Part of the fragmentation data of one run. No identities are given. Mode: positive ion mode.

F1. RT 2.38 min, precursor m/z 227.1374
strong (>30%): 227.1376 181.0965
medium (5-30%): 207.0999 195.9690 186.9560 181.9532 175.9894 172.9977 168.9071 162.9037 159.9755 145.9249 144.0126 142.9756 126.0529 116.9697 114.9582 114.0501 113.9629 112.9750 101.9487 97.9677

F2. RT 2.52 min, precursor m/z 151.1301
strong (>30%): 135.1040 134.0958
medium (5-30%): 151.1304 148.1135 136.1059 132.9969 132.0781 132.0026 130.0185 122.0158 121.0772 120.0813 117.9273 110.9722
weak (<5%): 91.0499

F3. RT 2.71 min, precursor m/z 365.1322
strong (>30%): 365.1344
medium (5-30%): 363.2557 341.2354 325.2079 320.9795 318.8828 310.9401 308.9954 292.9214 285.1294 284.9614 271.0912 270.9274 239.2362 222.9794 221.1288 199.0007 189.9397 184.9642 166.9470 148.9941 147.1100

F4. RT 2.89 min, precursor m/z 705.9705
strong (>30%): 644.0137
medium (5-30%): 704.0026 688.9027 645.9913 645.0067 640.9977 607.1332 597.1851 595.3870 578.7845 568.4270 540.0038 504.8412 479.9968 471.9037 457.8594 449.4030 434.1437 410.9578 365.1282 290.9831 142.9398

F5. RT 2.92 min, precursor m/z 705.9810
strong (>30%): 705.9843 645.0159 644.0118
medium (5-30%): 647.2205 647.0079 646.8510 646.0176 644.1173 633.8527 622.0242 602.0316 589.0085 555.8379 514.0814 495.1311 487.9390 447.4854 446.4881 440.9293 332.0048 220.8862 115.0362

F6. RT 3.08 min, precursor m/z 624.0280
strong (>30%): 622.0293
medium (5-30%): 540.0051 477.9875 393.9697
weak (<5%): 558.0146 475.9911 455.9864

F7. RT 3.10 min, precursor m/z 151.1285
strong (>30%): 136.1069 135.1039 134.0950
medium (5-30%): 151.1318 148.1111 137.1609 132.0040 121.0832 120.0778 119.0731 117.0666 116.9312 110.9764 110.0090 108.0647 103.0512 93.0568 92.0515
weak (<5%): 149.1131 137.1207

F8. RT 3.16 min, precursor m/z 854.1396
strong (>30%): 645.0133 644.0102
medium (5-30%): 738.9828 720.9698 685.0426 666.0846 651.3383 647.7928 646.9370 646.2892 646.0262 644.8784 644.0894 643.8680 566.5068 544.4898 523.2232 497.8361 435.7749 426.0458 235.1016 132.9854

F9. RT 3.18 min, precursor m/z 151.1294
strong (>30%): 135.1028 134.0957
medium (5-30%): 151.1292 149.1131 146.9966 136.1078 130.0139 120.0802 119.0712 118.0765 111.0015 110.9722 107.0718 95.0719
weak (<5%): 148.1111 138.1199 134.9434 108.0792 92.0477

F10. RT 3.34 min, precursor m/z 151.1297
strong (>30%): 135.1043 134.0949
medium (5-30%): 151.1309 149.1179 136.1039 134.9433 132.0037 131.9546 123.0963 121.0841 120.0812 107.0697 106.0638

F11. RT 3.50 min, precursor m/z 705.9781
strong (>30%): 644.0090
medium (5-30%): 705.9768 676.0864 646.0108 645.3736 645.0138 644.0715 623.4733 622.0379 602.8351 602.0139 518.0145 496.9932 449.8924 435.8870 431.9072 424.9331 388.9809 386.9894 343.7657 330.8272 186.9616

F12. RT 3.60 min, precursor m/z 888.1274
strong (>30%): 644.0089 267.1079
medium (5-30%): 875.4963 858.7064 797.1903 732.4938 729.8676 646.0360 605.1436 552.9089 539.0928 534.8868 507.7563 434.9608 426.4319 344.1052 322.1464 271.1665 269.1123 268.1090 265.1018 101.0047

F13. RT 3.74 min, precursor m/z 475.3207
strong (>30%): 475.3206
medium (5-30%): 469.0114 456.0002 414.2727 409.8289 405.9421 391.4459 349.1557 343.2604 341.2244 340.0526 321.1043 313.2042 291.1393 285.8087 282.8354 277.1044 272.8965 231.9296 198.9080 168.0030 132.8959

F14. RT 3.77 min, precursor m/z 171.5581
strong (>30%): 169.0551 160.0498
medium (5-30%): 166.9984 159.0303 156.9565 152.0412 151.0460 150.0137 149.0260 142.0442 138.0507 132.9028 132.0117 130.0026 129.0694 128.0449 126.0350 125.0694 121.0053 120.0461 117.0256 113.9673

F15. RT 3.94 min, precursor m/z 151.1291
strong (>30%): 135.1036 134.0956
medium (5-30%): 151.1311 136.1050 132.0037 120.0774
weak (<5%): 137.1113 128.0133 116.9761 110.0077

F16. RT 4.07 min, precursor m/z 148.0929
strong (>30%): 135.1038
medium (5-30%): 134.0953 132.0794 132.0046 123.9635 122.0255 120.0809 117.0343 106.0631 104.0517 91.0539
weak (<5%): 124.0122 107.0739 106.0446 106.0059

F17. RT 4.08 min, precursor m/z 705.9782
strong (>30%): 645.0090 644.0121
medium (5-30%): 705.9736 683.6320 648.8420 646.0568 645.0657 644.7978 644.1258 601.9562 568.7357 563.7866 549.3398 522.6318 522.3862 518.5812 495.4059 483.9511 473.9510 454.7985 393.8043 154.0331

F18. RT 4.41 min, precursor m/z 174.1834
strong (>30%): 174.1852
medium (5-30%): 169.0597 165.1339 157.0089 156.1734 154.0899 152.9580 150.9756 150.0101 149.0135 146.1533 135.9648 135.0029 132.0026 128.0651 126.9639 115.9516 112.9559 99.9792 97.9912

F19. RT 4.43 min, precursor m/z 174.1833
strong (>30%): 174.1842
medium (5-30%): 166.0789 165.0060 157.1785 156.1756 153.0047 150.0145 149.9381 148.9698 138.9609 135.0012 132.9601 132.9303 132.0055 128.9812 117.0364 110.0077
weak (<5%): 140.9977 112.9538

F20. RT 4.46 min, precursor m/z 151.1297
strong (>30%): 135.1041 134.0950
medium (5-30%): 151.1299 136.1059 120.0793 115.0511 106.0036 93.0683 91.0537
weak (<5%): 149.1180 128.9676 124.0166 106.0661 94.0751

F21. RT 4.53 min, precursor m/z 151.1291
strong (>30%): 135.1043 134.0960
medium (5-30%): 151.1311 136.1042 132.0036 120.0796
weak (<5%): 148.1159

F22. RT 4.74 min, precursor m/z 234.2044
strong (>30%): 234.2054 186.1828
medium (5-30%): 228.9687 212.9430 209.9910 207.1341 193.9993 186.9193 176.9411 167.9178 164.9728 158.9274 154.1541 149.0159 146.9966 143.0302 142.0157 140.9174 135.9277 131.9889 128.9812 122.0783

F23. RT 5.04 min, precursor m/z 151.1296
strong (>30%): 135.1037 134.0951
medium (5-30%): 151.1301 136.1057 120.0807
weak (<5%): 128.0201

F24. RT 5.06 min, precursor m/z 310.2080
strong (>30%): 250.1756
medium (5-30%): 304.0439 294.1521 290.1720 280.0040 274.0152 271.9995 257.0050 252.1766 251.1794 248.8895 242.9256 241.0680 237.0339 236.0055 223.1575 219.8667 180.9182 165.9173 159.1055 158.0103 146.9965

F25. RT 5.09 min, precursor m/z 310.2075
strong (>30%): 250.1769
medium (5-30%): 295.0231 294.9581 279.1221 267.9283 266.9389 257.9950 253.0541 252.9069 251.1796 250.2194 237.9970 231.9202 217.0516 216.8699 183.9126 179.0039 135.0034 122.0232 111.0496 107.0305 74.1094

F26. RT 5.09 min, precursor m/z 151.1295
strong (>30%): 135.1030 134.0954
medium (5-30%): 151.1304 136.1087 132.0042 122.0540 120.0812
weak (<5%): 146.9965 141.0567 132.0779 129.0195 118.0656 110.9741 106.0076

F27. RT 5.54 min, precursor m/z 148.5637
strong (>30%): 135.1042
medium (5-30%): 134.0955 132.0031 128.0021 124.0127 120.0794 106.0029
weak (<5%): 121.0864 118.0873

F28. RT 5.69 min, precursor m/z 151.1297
strong (>30%): 135.1037 134.0960
medium (5-30%): 151.1302 136.1089 120.0793 107.0739
weak (<5%): 132.0002 110.0098

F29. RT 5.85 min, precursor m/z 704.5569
strong (>30%): 644.0067
medium (5-30%): 685.0844 661.7975 653.4938 645.0127 632.1652 613.2785 582.0353 576.2975 570.7972 565.5694 558.4639 527.8038 503.9517 500.8113 479.8573 478.9379 467.4697 456.8166 442.4476 410.7601 305.9593

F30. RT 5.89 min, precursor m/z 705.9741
strong (>30%): 644.0093
medium (5-30%): 705.9653 641.9102 641.8346 639.8697 611.8945 577.7605 564.5413 563.9425 456.9826 423.3513 413.9408 407.4754 398.2321 385.2220 382.0139 378.8813 376.9275 308.2953 268.9917 186.0838 184.0721

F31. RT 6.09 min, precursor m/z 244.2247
strong (>30%): 244.2262 226.2155
medium (5-30%): 228.2258 226.1809 222.9737 219.1005 217.0139 208.1708 207.1401 206.9854 201.1460 200.2071 180.1484 178.9582 176.9942 171.1208 165.1289 160.9822 140.0471 132.9649 100.0729 94.9769

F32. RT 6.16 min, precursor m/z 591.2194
strong (>30%): 591.2224 444.1559 347.1041
medium (5-30%): 573.9207 537.4955 517.8563 513.2740 494.9718 493.4763 481.9174 445.1561 429.0500 427.9582 406.9493 400.9414 365.1206 348.1012 329.0957 285.1228 223.0775 200.0340 188.0655

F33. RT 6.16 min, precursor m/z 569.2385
strong (>30%): 263.1380
medium (5-30%): 569.2429 551.2449 507.5234 404.1599 384.0627 340.9157 307.1067 264.1415 255.1391 217.1310 120.0809
weak (<5%): 493.0387 486.1690 484.9630 470.0163 449.2512 428.8974 410.4255 377.1941 374.1930 339.9206

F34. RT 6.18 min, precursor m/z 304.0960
strong (>30%): 304.0965
medium (5-30%): 293.0305 289.9893 286.1520 281.0944 274.9157 258.0273 253.9610 243.0841 242.0612 238.9747 227.0545 215.0716 206.9166 206.0498 202.1123 198.9418 198.0977 190.0211 156.0478 144.0413 120.0807

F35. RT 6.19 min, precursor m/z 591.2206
strong (>30%): 591.2218 444.1556
medium (5-30%): 546.2316 445.1532 439.1926 433.4806 416.1789 378.1301 359.9180 357.8820 348.1822 347.1017 329.0840 324.0785 304.3636 301.0940 285.1145 188.0713 186.0485 181.0362 165.0598 136.0763

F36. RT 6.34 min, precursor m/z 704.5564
strong (>30%): 644.0170
medium (5-30%): 702.4142 664.2062 656.4940 645.0138 634.8253 602.0538 596.6310 592.3559 586.9818 564.5356 563.5460 531.8857 527.2052 516.9781 516.0192 372.8660 365.1473 345.3101 240.8891 224.9393 155.0078

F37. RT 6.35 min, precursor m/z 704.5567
strong (>30%): 644.0092
medium (5-30%): 674.4576 645.0221 625.8313 618.8061 617.1141 603.1677 592.4818 590.1685 563.5388 559.8005 535.8818 513.3958 484.7964 463.0011 444.0189 414.9212 373.1773 311.2596 308.3015 235.0040 142.0632

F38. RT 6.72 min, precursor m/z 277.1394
strong (>30%): 277.1408
medium (5-30%): 265.0273 261.8906 258.9551 257.2445 236.9605 233.0705 230.9485 213.9461 213.9257 212.0668 211.9857 203.9384 201.0479 194.9672 194.9352 193.9736 179.9719 168.9199 151.9823 145.0965 117.9748

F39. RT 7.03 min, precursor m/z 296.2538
strong (>30%): 296.2549
medium (5-30%): 278.0860 257.2504 254.9610 243.0561 239.2854 238.9808 230.9551 228.0722 214.9138 204.9544 203.0357 202.9563 198.9810 195.1674 186.9481 185.9643 184.9398 173.0945 171.9782 166.9367
weak (<5%): 202.0104

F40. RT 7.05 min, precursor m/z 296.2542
strong (>30%): 296.2552
medium (5-30%): 279.1922 253.1275 235.9354 232.9291 228.0722 219.1091 189.1231 186.9134 184.7937 156.0154 149.9527 134.1054 127.1479 111.0413
weak (<5%): 269.0960 266.9326 256.8904 221.0045 183.9640 146.9918 145.8911

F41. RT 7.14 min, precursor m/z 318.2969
strong (>30%): 318.3006
medium (5-30%): 308.9569 291.9651 285.9601 275.2014 274.9354 266.9197 261.9455 259.9554 257.2662 256.2646 240.9477 232.9886 231.0212 225.1661 224.9124 214.0336 207.0654 190.9586 171.0087 165.0547 102.0894

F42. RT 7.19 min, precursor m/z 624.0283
strong (>30%): 622.0288
medium (5-30%): 558.0121 540.0059 477.9893

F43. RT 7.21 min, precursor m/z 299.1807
strong (>30%): 299.1811
medium (5-30%): 283.9075 274.9816 259.9715 257.2483 256.1478 255.9981 242.9568 240.9972 240.1452 238.9593 211.1492 208.9455 192.9412 189.9260 179.9587 173.9205 142.9446 132.9854 128.1350 126.0886 109.0975

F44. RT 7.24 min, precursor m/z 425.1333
strong (>30%): 425.1357
medium (5-30%): 417.9592 383.0300 359.8690 354.8464 344.9256 342.2400 341.2393 338.2057 331.3815 329.8436 316.0674 310.9823 307.8421 295.1979 289.2815 282.9092 265.9452 265.9030 217.0461 210.8602 141.9565

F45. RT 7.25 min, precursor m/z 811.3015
strong (>30%): 426.1417 425.1334
medium (5-30%): 801.4448 745.4408 691.8995 601.7903 588.1977 464.8831 429.1408 427.1395 409.1576
weak (<5%): 798.4839 786.0424 740.0223 606.7609 468.9298 428.1683 428.1249 427.1888 410.1613 184.0769 110.0725

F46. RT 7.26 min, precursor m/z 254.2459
strong (>30%): 254.2452
medium (5-30%): 231.0696 226.8986 225.9791 225.0108 223.0745 222.0706 213.9317 204.9687 196.0135 171.0466 162.9418 162.9189 162.0462 153.0319 152.1468 132.9028 128.9880 121.0640 110.9785 109.1016 101.9510

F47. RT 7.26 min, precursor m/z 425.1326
strong (>30%): 425.1323
medium (5-30%): 368.9410 365.1434 359.9519 357.8857 351.1556 344.9070 341.1693 336.4035 306.7814 274.1176 265.9289 264.2730 250.9348 237.9973 211.0942 206.9995 202.9195 189.8985 180.9585 169.0882 152.9875

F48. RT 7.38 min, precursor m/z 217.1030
strong (>30%): 217.1062
medium (5-30%): 215.1210 213.0651 212.9460 196.0581 195.0117 187.9208 183.0178 176.9491 174.9928 173.9255 165.0001 164.9396 147.0014 128.9857

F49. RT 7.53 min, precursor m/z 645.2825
strong (>30%): 625.2490 613.2523 584.2463 582.2390 581.2411 566.2200 564.1742 551.9318 462.2047 423.3022 418.1830 416.1868 396.1617 386.1839 380.4402 372.9813 344.1609 331.1605 233.0646 219.1210 168.1037 158.9677

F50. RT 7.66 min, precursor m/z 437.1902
strong (>30%): 437.1922
medium (5-30%): 406.0383 375.9119 374.8862 374.0812 357.9082 349.0627 345.2323 332.9846 332.2188 321.0081 309.8986 303.9227 287.0111 278.9495 274.8859 256.0076 247.8735 238.9992 231.0635 138.0194 97.9873

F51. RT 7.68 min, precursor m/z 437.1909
strong (>30%): 437.1921
medium (5-30%): 432.8922 399.1022 390.4464 378.9276 373.9080 372.1091 355.9755 337.9566 331.2074 328.9512 314.9395 295.1909 291.9364 260.8771 256.0744 234.9307 229.0742 198.9529 194.9283 142.0038 135.0035

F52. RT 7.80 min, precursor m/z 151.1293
strong (>30%): 135.1040 134.0957
medium (5-30%): 151.1295 137.1079 136.1060 120.0803
weak (<5%): 106.0623

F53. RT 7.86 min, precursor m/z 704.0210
strong (>30%): 644.0062
medium (5-30%): 685.9648 684.2770 679.1898 663.9290 646.0415 644.9991 633.3516 602.0243 593.4169 587.8643 577.0334 530.8304 504.5058 387.9493 386.8642 349.8701 343.1904 340.9928 331.1495 314.2723 98.9511

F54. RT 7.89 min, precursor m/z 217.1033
strong (>30%): 217.1045
medium (5-30%): 215.1033 206.1013 192.9991 182.9773 177.0920 175.0058 174.9880 169.1554 135.0821 112.9897

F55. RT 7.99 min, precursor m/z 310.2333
strong (>30%): 310.2337
medium (5-30%): 297.0883 282.9793 281.0175 274.8925 267.0302 266.2924 238.9438 185.0725 174.9261 167.0602 161.0167 135.0081 132.1010 123.0897
weak (<5%): 286.1014 181.8243

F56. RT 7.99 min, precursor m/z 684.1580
strong (>30%): 657.1656 656.1688
medium (5-30%): 684.1664 648.9634 640.0210 638.1569 636.6566 616.1851 601.1896 594.5423 594.1669 527.7809 521.1342 498.1458 492.2126 465.0159 421.9396 393.9319 372.1437 358.7973 317.1934 251.8025

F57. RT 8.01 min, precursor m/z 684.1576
strong (>30%): 657.1677 656.1666
medium (5-30%): 684.1567 658.1694 656.7145 639.1612 638.1605 622.0281 613.1799 596.1791 594.1661 579.1593 537.1356 522.1437 521.1401 438.1955 437.1963 405.4250 349.0627 331.9504 223.1102 146.0956

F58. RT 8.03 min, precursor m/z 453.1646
strong (>30%): 453.1666
medium (5-30%): 451.2444 451.1219 440.8918 432.2586 413.2608 390.7022 357.8857 341.2355 328.0711 316.0673 296.9786 259.1282 235.9660 231.1332 221.9554 218.9354 211.1000 161.1304 141.0852 139.0032 91.0537

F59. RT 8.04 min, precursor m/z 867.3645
strong (>30%): 453.1673
medium (5-30%): 632.1353 616.1613 559.0662 490.8228 469.9689 455.1778 454.1690 453.8652 446.8331 418.3661 324.8890
weak (<5%): 839.0675 823.8657 822.6950 720.0832 683.0700 652.6496 606.0500 455.2610 447.8939 107.9613

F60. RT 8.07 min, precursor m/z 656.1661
strong (>30%): 617.1781 616.1757 557.1630
medium (5-30%): 618.1840 614.1735 558.1628

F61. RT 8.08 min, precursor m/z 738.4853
strong (>30%): 438.1992 437.1920
medium (5-30%): 676.1854 661.5728 657.1625 654.1273 644.0212 612.8847 541.9020 486.9507 454.8539 451.7775 440.1944 439.1925 437.3929 324.2900 318.9577 258.0370
weak (<5%): 701.1006 602.1127 576.8713 529.1997

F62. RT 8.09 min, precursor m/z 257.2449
strong (>30%): 255.0181 241.2724 240.2700 237.0374 234.0836 229.9276 211.0539 202.8686 197.9718 186.9265 185.0131 168.9279 160.9916 116.9934

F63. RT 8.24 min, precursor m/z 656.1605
strong (>30%): 617.1782 616.1765
medium (5-30%): 618.1816 615.1880 614.1789 558.1685 557.1656

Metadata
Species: Actinomyces bovis
Acquired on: maXis
Material: biofilm extract
Title: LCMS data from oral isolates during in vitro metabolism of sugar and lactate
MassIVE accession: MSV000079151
